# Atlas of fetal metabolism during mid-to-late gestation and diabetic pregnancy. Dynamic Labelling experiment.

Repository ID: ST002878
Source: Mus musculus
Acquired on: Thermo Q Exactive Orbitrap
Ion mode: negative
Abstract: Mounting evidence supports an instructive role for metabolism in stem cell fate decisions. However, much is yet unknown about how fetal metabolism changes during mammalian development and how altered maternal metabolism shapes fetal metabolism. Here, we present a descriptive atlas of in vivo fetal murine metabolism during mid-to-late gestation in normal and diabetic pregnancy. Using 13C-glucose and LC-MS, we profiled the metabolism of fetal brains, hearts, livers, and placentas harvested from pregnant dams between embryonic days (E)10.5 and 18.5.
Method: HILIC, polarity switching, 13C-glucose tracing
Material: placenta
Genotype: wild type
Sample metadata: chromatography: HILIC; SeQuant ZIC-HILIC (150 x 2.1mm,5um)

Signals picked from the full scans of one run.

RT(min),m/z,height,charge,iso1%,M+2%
10.27,356.989,7.5e4,-,-,-
10.27,665.067,6.9e4,-,-,-
10.27,290.946,6.2e4,-,-,-
10.27,610.055,5.6e4,-,-,-
10.27,269.942,5.4e4,-,-,-
10.27,238.900,4.6e4,-,-,-
10.27,271.938,2.6e4,-,-,-
10.27,332.030,2.5e4,-,-,-
10.27,236.910,2.5e4,-,-,-
10.27,347.919,2.0e4,-,-,-
10.27,132.994,1.6e4,-,-,-
10.27,212.968,1.5e4,-,-,-
10.33,196.922,2.1e5,-,-,-
10.33,98.963,1.5e5,-,-,-
10.33,282.952,1.3e5,-,-,-
10.33,97.958,1.3e5,-,-,-
10.33,308.047,1.3e5,-,-,-
10.33,218.943,1.2e5,-,-,-
10.33,158.933,1.1e5,-,-,-
10.33,463.965,9.6e4,-,-,-
10.33,267.952,8.9e4,-,-,-
10.33,336.858,8.8e4,-,-,-
10.33,218.904,8.4e4,-,-,-
10.33,348.902,7.9e4,-,-,-
10.33,204.998,7.8e4,-,-,-
10.33,238.891,7.1e4,-,-,-
10.33,232.882,6.8e4,-,-,-
10.33,744.082,6.6e4,-,-,-
10.33,989.318,6.1e4,1,47,-
10.33,270.925,6.0e4,-,-,-
10.33,134.915,5.6e4,-,-,-
10.33,278.910,4.6e4,-,-,-
10.33,314.945,4.5e4,-,-,-
10.33,371.537,3.7e4,-,-,-
10.33,286.003,3.2e4,-,-,-
10.33,120.936,3.0e4,-,-,-
10.33,217.947,3.0e4,-,-,-
10.33,392.922,2.9e4,-,-,-
10.33,296.921,2.9e4,-,-,-
10.33,224.905,2.7e4,-,-,-
